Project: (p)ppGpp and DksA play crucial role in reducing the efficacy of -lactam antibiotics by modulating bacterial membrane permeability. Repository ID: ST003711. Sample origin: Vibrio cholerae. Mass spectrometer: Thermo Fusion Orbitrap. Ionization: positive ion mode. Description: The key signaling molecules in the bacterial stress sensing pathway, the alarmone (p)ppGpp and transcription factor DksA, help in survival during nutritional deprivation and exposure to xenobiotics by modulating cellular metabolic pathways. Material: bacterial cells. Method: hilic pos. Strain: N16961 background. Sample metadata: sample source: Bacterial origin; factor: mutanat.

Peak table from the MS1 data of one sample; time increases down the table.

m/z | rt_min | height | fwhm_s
235.0568 | 8.62 | 1.5e4 | 11
197.1009 | 8.62 | 1.3e4 | 11
148.1081 | 8.62 | 1.2e4 | 12
173.1034 | 8.62 | 1.0e4 | 12
85.0762 | 8.62 | 7.2e3 | 55
128.0819 | 8.62 | 6.1e3 | 19
232.1656 | 8.65 | 9.9e3 | 11
251.0307 | 8.65 | 9.6e3 | 12
174.0874 | 8.65 | 7.5e3 | 18
295.2129 | 8.65 | 6.0e3 | 12
372.3190 | 8.65 | 6.0e3 | 34
194.1176 | 8.80 | 3.2e4 | 528
118.0864 | 8.80 | 1.4e4 | 438
346.7405 | 8.80 | 5.7e3 | 209
473.2648 | 8.83 | 1.1e4 | 35
268.1041 | 8.86 | 6.7e3 | 140
214.8500 | 8.86 | 6.1e3 | 53
172.8515 | 8.86 | 4.8e3 | 9
380.6725 | 8.86 | 4.5e3 | 27
174.8960 | 8.89 | 1.6e4 | 300
442.6550 | 8.89 | 7.4e3 | 112
270.8286 | 8.89 | 6.5e3 | 28
302.7457 | 8.89 | 6.4e3 | 55
200.1839 | 8.89 | 4.7e3 | 18
195.1227 | 8.92 | 9.0e3 | 23
494.7028 | 8.92 | 4.7e3 | 21
98.0714 | 8.94 | 4.6e3 | 60
165.0509 | 8.97 | 3.3e4 | 260
152.8883 | 8.97 | 6.1e3 | 124
466.6816 | 8.97 | 4.7e3 | 117
311.2442 | 9.00 | 5.8e3 | 11
570.4579 | 9.00 | 5.5e3 | 39
195.1226 | 9.03 | 8.0e3 | 18
274.2459 | 9.03 | 5.7e3 | 23
406.7435 | 9.03 | 4.8e3 | 58
304.7428 | 9.06 | 7.0e3 | 151
360.7094 | 9.06 | 6.0e3 | 120
304.7479 | 9.06 | 5.4e3 | 195
242.2843 | 9.09 | 7.9e3 | 39
434.7466 | 9.09 | 5.2e3 | 71
176.0230 | 9.09 | 4.4e3 | 34
175.1329 | 9.12 | 8.3e3 | 94
276.2533 | 9.12 | 8.2e3 | 110
421.3222 | 9.12 | 4.9e3 | 41
526.4316 | 9.12 | 4.5e3 | 78
86.0602 | 9.15 | 5.0e3 | 67
297.2285 | 9.18 | 5.1e4 | 16
283.2129 | 9.18 | 4.1e4 | 12
234.8339 | 9.18 | 1.2e4 | 289
263.2463 | 9.18 | 5.0e3 | 16
392.7670 | 9.18 | 4.8e3 | 69
310.7639 | 9.24 | 1.3e4 | 284
388.3423 | 9.24 | 6.1e3 | 369
94.9297 | 9.27 | 3.5e4 | 104
200.1281 | 9.27 | 5.4e3 | 165
263.2493 | 9.30 | 8.5e3 | 85
370.7199 | 9.30 | 5.4e3 | 105
534.7029 | 9.30 | 4.5e3 | 46
556.7030 | 9.30 | 4.4e3 | 55
554.7058 | 9.30 | 4.4e3 | 64
246.7841 | 9.33 | 1.1e4 | 319
236.8314 | 9.36 | 5.9e3 | 27
298.8136 | 9.39 | 1.2e4 | 273
272.8081 | 9.39 | 4.4e3 | 28
132.1020 | 9.42 | 1.0e4 | 357
282.2793 | 9.42 | 6.3e3 | 83
408.7411 | 9.42 | 4.6e3 | 227
306.7400 | 9.45 | 4.7e3 | 46
315.2122 | 9.48 | 4.5e3 | 34
195.1227 | 9.51 | 8.0e3 | 18
114.0663 | 9.51 | 4.4e3 | 46
248.2302 | 9.51 | 4.4e3 | 21
410.7204 | 9.53 | 6.5e3 | 58
134.0635 | 9.56 | 5.3e3 | 131
300.8117 | 9.59 | 4.7e3 | 51
322.7141 | 9.62 | 1.0e4 | 209
228.8180 | 9.62 | 9.3e3 | 191
558.5856 | 9.65 | 5.1e3 | 27
374.6860 | 9.65 | 4.9e3 | 34
160.0455 | 9.65 | 4.6e3 | 25
227.1754 | 9.65 | 4.4e3 | 115
382.6990 | 9.68 | 9.1e3 | 200
337.3143 | 9.68 | 8.9e3 | 236
172.8514 | 9.68 | 5.9e3 | 225
212.8518 | 9.71 | 2.0e4 | 216
203.0811 | 9.71 | 1.1e4 | 23
203.0855 | 9.71 | 8.7e3 | 23
112.0506 | 9.74 | 7.8e3 | 149
334.7903 | 9.74 | 6.9e3 | 177
195.1226 | 9.74 | 6.5e3 | 16
456.6315 | 9.74 | 5.6e3 | 23
184.1445 | 9.80 | 8.2e3 | 238
125.1074 | 9.80 | 5.0e3 | 213
243.2319 | 9.80 | 4.5e3 | 48
604.6120 | 9.80 | 4.4e3 | 14
171.1492 | 9.83 | 4.4e4 | 736
611.1850 | 9.83 | 5.4e3 | 106
136.0758 | 9.83 | 4.7e3 | 44
308.7666 | 9.86 | 1.3e4 | 291
378.6810 | 9.86 | 4.8e3 | 81
454.6050 | 9.86 | 4.8e3 | 21
120.9663 | 9.86 | 4.6e3 | 101
310.3105 | 9.86 | 4.5e3 | 60
288.2251 | 9.89 | 4.9e3 | 67
158.0965 | 9.89 | 4.8e3 | 90
596.7033 | 9.89 | 4.6e3 | 76
570.6797 | 9.92 | 5.7e3 | 220
386.6939 | 9.95 | 5.6e3 | 112
292.7979 | 9.98 | 8.2e3 | 89
351.3300 | 9.98 | 4.9e3 | 112
94.9297 | 10.04 | 3.5e4 | 27
186.1601 | 10.04 | 3.3e4 | 136
143.1180 | 10.04 | 1.1e4 | 120
189.1791 | 10.04 | 9.5e3 | 94
482.6557 | 10.07 | 4.8e3 | 112
178.8735 | 10.10 | 2.6e4 | 143
268.8314 | 10.10 | 7.1e3 | 103
94.9297 | 10.13 | 3.6e4 | 11
170.1288 | 10.13 | 5.5e3 | 44
374.7438 | 10.16 | 5.2e3 | 209
306.2639 | 10.16 | 4.8e3 | 140
306.7400 | 10.21 | 4.6e3 | 89
364.7331 | 10.24 | 7.1e3 | 152
436.6471 | 10.24 | 5.5e3 | 19
378.6750 | 10.24 | 5.2e3 | 58
568.6352 | 10.24 | 4.6e3 | 113
195.1227 | 10.33 | 7.2e3 | 30
255.2431 | 10.33 | 7.0e3 | 16
366.7307 | 10.33 | 6.5e3 | 397
362.7144 | 10.36 | 6.3e3 | 18
388.7201 | 10.36 | 4.6e3 | 41
460.6265 | 10.39 | 5.2e3 | 92
408.7229 | 10.42 | 7.5e3 | 122
355.0116 | 10.42 | 5.4e3 | 21
248.7814 | 10.42 | 5.2e3 | 128
544.6560 | 10.42 | 4.6e3 | 51
153.0910 | 10.42 | 4.5e3 | 16
306.2721 | 10.42 | 4.4e3 | 97
115.0948 | 10.51 | 3.8e4 | 241
205.0859 | 10.54 | 1.4e4 | 149
352.7618 | 10.54 | 6.0e3 | 181
302.7506 | 10.57 | 1.2e4 | 213
195.1226 | 10.57 | 7.4e3 | 12
137.0459 | 10.57 | 6.0e3 | 32
572.6772 | 10.57 | 5.6e3 | 53
98.0714 | 10.57 | 5.5e3 | 76
371.1014 | 10.57 | 4.5e3 | 34
344.7432 | 10.60 | 6.6e3 | 236
252.1806 | 10.60 | 6.3e3 | 69
234.1336 | 10.60 | 5.7e3 | 69
280.2759 | 10.63 | 5.2e3 | 23
216.8679 | 10.66 | 1.3e4 | 241
203.0811 | 10.69 | 8.9e3 | 32
286.7845 | 10.69 | 7.4e3 | 142
172.1526 | 10.69 | 7.1e3 | 58
332.8110 | 10.69 | 6.5e3 | 156
195.1227 | 10.72 | 6.9e3 | 18
402.6680 | 10.72 | 5.1e3 | 179
94.9297 | 10.75 | 3.6e4 | 99
178.8735 | 10.75 | 2.6e4 | 250
290.8004 | 10.75 | 1.4e4 | 381
215.1642 | 10.78 | 4.6e3 | 60
568.6351 | 10.78 | 4.4e3 | 73
176.0230 | 10.80 | 4.8e3 | 64
157.1700 | 10.83 | 5.8e4 | 35
426.6944 | 10.83 | 6.0e3 | 318
434.7466 | 10.92 | 5.4e3 | 161
470.5792 | 10.92 | 4.8e3 | 247
134.0812 | 10.92 | 4.7e3 | 39
136.0758 | 10.92 | 4.5e3 | 39
374.6861 | 10.95 | 5.5e3 | 74
270.8849 | 10.95 | 4.9e3 | 137
114.0663 | 10.95 | 4.7e3 | 12
355.0115 | 10.95 | 4.5e3 | 98
160.9014 | 10.98 | 6.1e4 | 355
213.1849 | 10.98 | 4.8e3 | 11
152.1282 | 10.98 | 4.4e3 | 11
223.0965 | 11.01 | 4.4e3 | 21
195.1225 | 11.04 | 6.3e3 | 12
406.7436 | 11.04 | 5.5e3 | 197
203.0855 | 11.07 | 1.1e4 | 39
484.6529 | 11.07 | 6.4e3 | 295
195.1225 | 11.16 | 6.1e3 | 9
457.2716 | 11.16 | 5.3e3 | 106
302.2551 | 11.19 | 8.5e3 | 215
288.2250 | 11.19 | 4.5e3 | 67
468.5818 | 11.22 | 5.1e3 | 64
320.2797 | 11.22 | 4.5e3 | 41
364.3422 | 11.22 | 4.4e3 | 76
175.1329 | 11.25 | 8.6e3 | 67
96.9279 | 11.25 | 7.9e3 | 92
243.2319 | 11.28 | 5.0e3 | 16
269.1740 | 11.31 | 6.3e3 | 170
314.7876 | 11.34 | 7.7e3 | 224
152.1282 | 11.37 | 4.9e3 | 27
250.8653 | 11.40 | 8.6e3 | 285
195.1226 | 11.40 | 7.9e3 | 16
611.1850 | 11.40 | 5.5e3 | 158
280.2758 | 11.40 | 4.7e3 | 27
263.2493 | 11.42 | 9.2e3 | 37
